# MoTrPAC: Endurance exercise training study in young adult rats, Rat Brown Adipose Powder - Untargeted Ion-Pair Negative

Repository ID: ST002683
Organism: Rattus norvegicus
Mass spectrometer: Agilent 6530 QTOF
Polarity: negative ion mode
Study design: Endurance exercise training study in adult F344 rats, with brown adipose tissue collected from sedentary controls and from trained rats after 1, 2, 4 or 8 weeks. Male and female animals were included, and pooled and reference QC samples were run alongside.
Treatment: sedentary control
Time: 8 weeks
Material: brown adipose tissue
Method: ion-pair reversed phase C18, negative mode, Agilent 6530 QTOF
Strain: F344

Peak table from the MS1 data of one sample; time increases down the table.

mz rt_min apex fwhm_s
687.050 9.66 5.4e3 7
168.982 9.66 4.6e3 6
963.153 9.66 3.7e3 4
856.069 9.66 3.5e3 5
832.034 9.66 3.0e3 4
275.017 9.66 3.0e3 7
657.990 9.66 2.7e3 6
157.012 9.66 2.5e3 6
810.050 9.68 7.1e3 5
682.128 9.68 5.2e3 12
228.997 9.68 2.8e3 6
85.030 9.69 1.4e4 4
129.020 9.69 1.2e4 5
1045.052 9.69 8.0e3 4
135.030 9.69 6.7e3 7
542.070 9.69 6.1e3 6
672.021 9.69 5.9e3 6
290.070 9.69 5.9e3 5
1108.097 9.69 3.0e3 6
718.040 9.69 2.6e3 5
312.053 9.69 2.5e3 5
907.023 9.71 1.3e4 5
321.095 9.71 1.2e4 5
962.066 9.71 1.2e4 5
464.000 9.71 1.1e4 6
343.077 9.71 8.2e3 5
984.041 9.71 6.6e3 5
242.047 9.71 5.9e3 6
207.015 9.71 5.8e3 7
298.037 9.71 4.4e3 4
276.055 9.71 3.6e3 4
194.014 9.71 3.4e3 7
278.990 9.71 3.1e3 6
924.363 9.71 2.9e3 8
71.014 9.71 2.6e3 4
526.995 9.73 1.3e4 6
245.022 9.73 1.0e4 6
868.002 9.73 9.2e3 4
487.973 9.73 7.7e3 5
806.997 9.73 4.8e3 5
929.006 9.73 3.9e3 5
548.977 9.73 3.8e3 7
889.985 9.73 3.2e3 4
716.024 9.73 2.5e3 6
504.078 9.74 1.1e4 6
424.978 9.74 5.2e3 8
393.009 9.74 3.8e3 4
628.014 9.74 3.7e3 4
509.955 9.74 3.4e3 5
588.989 9.74 2.6e3 4
678.098 9.74 2.6e3 6
184.987 9.76 6.8e3 5
137.039 9.76 3.8e3 5
849.028 9.76 2.7e3 5
1185.091 9.78 1.1e4 4
827.046 9.78 1.0e4 4
764.052 9.78 1.0e4 4
195.993 9.78 7.5e3 6
59.015 9.78 6.8e3 12
1146.070 9.78 5.3e3 4
124.009 9.78 3.6e3 5
381.987 9.78 3.5e3 4
282.954 9.78 2.8e3 4
983.994 9.79 4.7e3 61
369.278 9.79 4.4e3 8
500.963 9.79 4.3e3 5
659.934 9.79 2.8e3 5
1057.952 9.81 1.2e4 4
539.986 9.81 8.2e3 6
336.860 9.81 5.1e3 4
1177.903 9.81 4.8e3 4
1079.936 9.81 3.6e3 4
709.112 9.81 3.2e3 6
670.048 9.83 6.1e3 7
216.910 9.83 5.7e3 5
456.810 9.83 2.7e3 4
1001.987 9.84 6.6e3 4
904.018 9.84 6.0e3 5
168.991 9.84 2.9e3 6
194.928 9.86 1.3e4 8
1124.063 9.86 6.5e3 4
203.003 9.86 4.3e3 4
806.049 9.86 3.7e3 4
1107.143 9.86 2.9e3 6
290.035 9.86 2.5e3 5
1026.095 9.88 9.6e3 4
1189.115 9.88 5.9e3 4
436.956 9.88 5.9e3 5
696.144 9.88 4.9e3 13
380.016 9.88 4.6e3 6
1010.132 9.88 4.5e3 3
662.102 9.88 4.3e3 6
1045.139 9.88 3.2e3 4
1082.063 9.88 2.8e3 4
540.054 9.88 2.5e3 6
345.009 9.89 9.4e3 6
545.972 9.89 7.1e3 6
678.985 9.89 5.9e3 5
360.971 9.89 4.4e3 6
1169.096 9.89 4.2e3 6
339.991 9.89 4.2e3 8
1135.108 9.89 3.9e3 5
885.968 9.89 3.6e3 4
1129.096 9.89 3.2e3 4
973.001 9.91 6.2e3 6
912.075 9.91 5.9e3 6
951.018 9.91 5.6e3 5
681.073 9.91 4.5e3 7
1127.995 9.91 3.8e3 5
994.983 9.91 2.7e3 6
809.983 9.91 2.7e3 7
594.062 9.93 9.8e3 7
905.962 9.93 6.7e3 5
542.069 9.93 6.6e3 7
441.040 9.93 6.6e3 6
891.005 9.93 4.9e3 7
1145.165 9.93 4.6e3 5
868.070 9.93 4.3e3 6
807.045 9.93 3.7e3 7
773.083 9.93 3.4e3 9
794.019 9.93 2.5e3 6
699.028 9.94 5.4e3 6
869.049 9.94 5.1e3 9
796.030 9.94 4.4e3 5
525.949 9.94 3.2e3 7
369.000 9.94 2.9e3 6
657.058 9.96 9.1e3 8
526.968 9.96 4.3e3 8
530.007 9.96 4.2e3 8
918.996 9.96 3.8e3 7
1043.074 9.96 3.2e3 7
532.982 9.98 7.9e3 15
802.017 9.98 4.3e3 5
980.931 9.98 3.3e3 6
978.933 9.98 2.5e3 7
353.005 9.99 1.1e4 6
463.089 9.99 5.9e3 6
526.085 9.99 4.3e3 6
673.969 9.99 3.4e3 9
553.903 9.99 3.1e3 7
670.960 9.99 3.0e3 8
656.001 9.99 2.9e3 4
1111.024 9.99 2.8e3 5
662.013 10.01 6.5e3 6
332.045 10.01 3.5e3 6
275.997 10.03 9.1e3 7
583.102 10.03 6.1e3 7
435.958 10.03 5.6e3 7
213.002 10.03 4.3e3 7
318.899 10.03 2.8e3 6
448.999 10.03 2.5e3 5
297.979 10.04 3.3e3 10
111.009 10.04 2.8e3 7
805.145 10.04 2.8e3 7
1089.185 10.06 5.2e3 5
684.139 10.08 1.1e4 7
246.017 10.08 8.6e3 7
407.178 10.08 3.9e3 5
458.179 10.08 3.4e3 5
78.960 10.08 3.0e3 5
1111.168 10.08 2.6e3 6
493.107 10.11 4.9e3 6
863.133 10.13 2.9e3 5
280.159 10.13 2.8e3 69
617.959 10.13 2.6e3 10
458.086 10.14 7.4e3 6
217.003 10.14 3.4e3 29
376.100 10.16 2.7e3 9
390.117 10.17 3.1e3 5
338.989 10.19 7.8e3 6
942.247 10.19 6.5e3 5
455.098 10.19 6.5e3 5
349.026 10.21 5.8e3 6
509.111 10.22 3.3e3 5
740.188 10.24 9.0e3 7
762.170 10.24 2.9e3 6
362.084 10.24 2.5e3 7
726.173 10.26 3.1e3 6
130.944 10.26 2.9e3 13
302.043 10.27 9.4e3 6
280.061 10.27 5.3e3 5
217.065 10.29 1.4e4 6
661.074 10.29 9.2e3 6
124.984 10.29 5.9e3 24
299.069 10.29 5.1e3 5
444.069 10.29 3.7e3 6
141.017 10.31 3.2e3 26
225.927 10.31 2.9e3 23
316.921 10.31 2.8e3 28
736.192 10.32 3.0e3 6
242.997 10.37 9.8e3 4
271.057 10.39 1.2e4 6
311.050 10.39 1.0e4 6
345.135 10.39 6.9e3 6
396.028 10.39 4.2e3 6
374.045 10.39 3.4e3 5
325.066 10.42 6.9e3 4
285.072 10.42 6.2e3 6
481.978 10.42 5.0e3 21
477.104 10.42 4.1e3 6
326.193 10.44 4.1e3 26
653.156 10.44 3.6e3 6
569.026 10.52 1.2e4 5
654.004 10.52 6.8e3 7
969.090 10.52 5.4e3 4
925.141 10.52 5.1e3 5
172.991 10.52 5.0e3 5
947.123 10.52 4.9e3 5
1007.038 10.52 3.8e3 8
687.107 10.52 3.3e3 6
985.054 10.52 3.3e3 6
738.982 10.52 2.8e3 8
991.057 10.54 4.3e3 4
1013.030 10.54 4.3e3 5
212.002 10.54 3.1e3 4
1029.010 10.54 3.1e3 5
1035.002 10.54 2.9e3 8
937.150 10.54 2.8e3 4
512.115 10.54 2.7e3 5
427.138 10.56 1.4e4 7
713.257 10.56 1.1e4 5
515.089 10.56 9.6e3 6
798.235 10.56 4.2e3 5
600.068 10.56 4.0e3 6
509.139 10.56 3.7e3 6
874.113 10.56 3.3e3 5
934.068 10.56 2.9e3 5
612.948 10.57 9.5e3 9
628.941 10.57 5.5e3 13
589.922 10.57 3.4e3 12
634.930 10.57 3.4e3 10
486.877 10.57 3.2e3 9
781.090 10.57 3.1e3 7
719.908 10.57 2.8e3 10
685.047 10.57 2.5e3 6
527.970 10.61 1.4e4 22
944.321 10.61 3.5e3 6
650.925 10.61 2.9e3 10
792.947 10.62 6.3e3 6
1151.968 10.62 6.2e3 5
1167.960 10.62 3.4e3 6
877.924 10.62 3.3e3 6
786.930 10.62 2.5e3 6
1108.004 10.64 1.0e4 6
1086.022 10.64 8.3e3 6
1123.997 10.64 8.2e3 6
1129.985 10.64 7.0e3 5
1145.979 10.64 5.9e3 6
1084.976 10.64 4.7e3 6
679.967 10.64 3.9e3 6
701.952 10.64 3.6e3 6
1106.960 10.64 3.6e3 6
678.953 10.64 2.8e3 4
1102.016 10.66 6.2e3 6
1062.998 10.66 4.3e3 6
708.122 10.67 7.4e3 6
771.118 10.67 5.8e3 6
793.100 10.69 4.6e3 5
891.109 10.72 1.2e4 5
1035.174 10.72 5.0e3 5
869.127 10.74 1.3e4 5
497.065 10.74 1.1e4 5
522.986 10.74 8.3e3 6
495.102 10.74 8.3e3 5
771.069 10.74 8.2e3 4
976.086 10.74 4.3e3 5
574.894 10.76 4.4e3 6
577.903 10.76 3.1e3 8
1005.985 10.81 5.4e3 5
146.971 10.81 4.0e3 6
622.062 10.81 2.7e3 4
966.962 10.82 6.1e3 5
589.940 10.82 5.4e3 6
1027.962 10.82 4.7e3 5
988.945 10.82 4.5e3 5
320.073 10.82 3.7e3 6
1049.944 10.82 3.0e3 4
741.267 10.82 2.5e3 6
417.133 10.86 1.0e4 6
777.083 10.86 7.2e3 5
480.130 10.86 7.1e3 6
1033.954 10.86 4.9e3 7
989.989 10.87 1.4e4 6
1011.971 10.87 8.8e3 7
426.036 10.87 4.9e3 7
776.135 10.87 2.8e3 5
745.112 10.89 1.3e4 4
766.092 10.89 8.5e3 4
634.950 10.89 3.7e3 6
1028.980 10.94 9.0e3 8
332.082 10.94 8.9e3 5
1042.952 10.94 4.1e3 7
606.932 10.96 1.2e4 9
885.112 10.96 1.0e4 6
1028.003 10.96 3.0e3 7
521.008 10.97 7.4e3 7
1068.904 10.97 7.3e3 8
771.948 10.97 5.7e3 6
1181.024 10.97 5.4e3 7
674.029 10.99 5.4e3 7
561.909 10.99 4.6e3 9
508.996 11.01 4.9e3 8
532.445 11.01 3.7e3 7
628.914 11.01 3.2e3 11
1063.902 11.01 3.0e3 10
625.941 11.01 2.9e3 12
857.022 11.02 3.2e3 8
590.930 11.04 8.6e3 11
739.203 11.04 5.6e3 12
447.094 11.04 3.6e3 7
618.922 11.04 3.5e3 8
1045.959 11.04 2.7e3 9
576.911 11.04 2.6e3 11
1087.878 11.06 7.0e3 9
622.900 11.06 3.1e3 6
1109.858 11.06 3.0e3 10
1078.930 11.07 8.0e3 8
426.023 11.07 6.1e3 19
663.048 11.07 4.8e3 6
549.953 11.07 4.8e3 14
643.880 11.07 3.5e3 11
1100.910 11.09 4.3e3 8
462.192 11.09 3.2e3 13
634.930 11.11 6.5e3 13
697.926 11.11 3.1e3 13
1122.893 11.11 2.6e3 10
719.907 11.12 5.1e3 13
527.050 11.14 4.7e3 6
804.885 11.14 4.0e3 12
146.966 11.16 1.0e4 12
974.839 11.16 2.6e3 10
889.862 11.16 2.6e3 12
749.925 11.17 8.7e3 13
401.899 11.17 2.5e3 10
187.007 11.19 6.3e3 4
132.924 11.21 1.2e4 13
194.989 11.21 8.5e3 7
100.934 11.21 6.6e3 14
395.149 11.21 5.3e3 13
459.193 11.21 3.9e3 7
178.978 11.21 3.4e3 4
99.926 11.21 3.2e3 11
115.921 11.22 7.7e3 9
161.914 11.22 5.3e3 11
590.962 11.22 3.9e3 10
241.011 11.22 3.6e3 7
792.175 11.22 3.6e3 8
823.108 11.22 3.1e3 7
800.145 11.24 3.8e3 6
571.853 11.24 3.1e3 9
656.831 11.24 2.9e3 10
112.986 11.24 2.7e3 9
951.134 11.26 9.0e3 9
63.993 11.26 7.2e3 12
996.010 11.26 4.1e3 6
62.988 11.26 4.0e3 12
1146.068 11.27 6.0e3 10
116.928 11.27 4.3e3 13
126.989 11.27 4.3e3 12
561.540 11.29 4.3e3 9
724.326 11.29 4.3e3 5
226.995 11.29 4.3e3 12
1104.149 11.31 5.3e3 6
1097.633 11.31 4.8e3 5
546.077 11.31 4.8e3 6
1108.625 11.31 2.5e3 5
1159.103 11.32 9.2e3 7
1093.662 11.32 8.4e3 6
1131.105 11.32 2.5e3 7
59.014 11.34 1.2e4 8
940.621 11.37 4.4e3 5
951.613 11.37 2.9e3 6
382.549 11.39 4.6e3 5
999.318 11.39 4.1e3 8
852.140 11.39 3.5e3 7
1172.144 11.39 3.4e3 5
1193.625 11.39 3.2e3 3
1183.637 11.39 2.9e3 6
889.029 11.39 2.8e3 6
908.046 11.39 2.8e3 7
1065.000 11.41 6.8e3 8
539.159 11.41 2.9e3 7
399.322 11.42 7.1e3 8
1149.977 11.42 4.8e3 6
339.301 11.42 3.3e3 8
402.297 11.44 5.8e3 9
346.056 11.47 3.0e3 60
719.907 11.49 3.4e3 16
937.058 11.49 2.5e3 7
830.100 11.51 9.5e3 6
432.181 11.51 3.9e3 5
915.079 11.51 2.9e3 5
366.265 11.54 1.1e4 7
231.944 11.54 4.6e3 37
369.241 11.54 3.0e3 6
910.150 11.56 7.2e3 7
818.013 11.57 3.2e3 8
866.159 11.59 2.7e3 4
1122.187 11.66 4.3e3 7
343.261 11.66 4.2e3 5
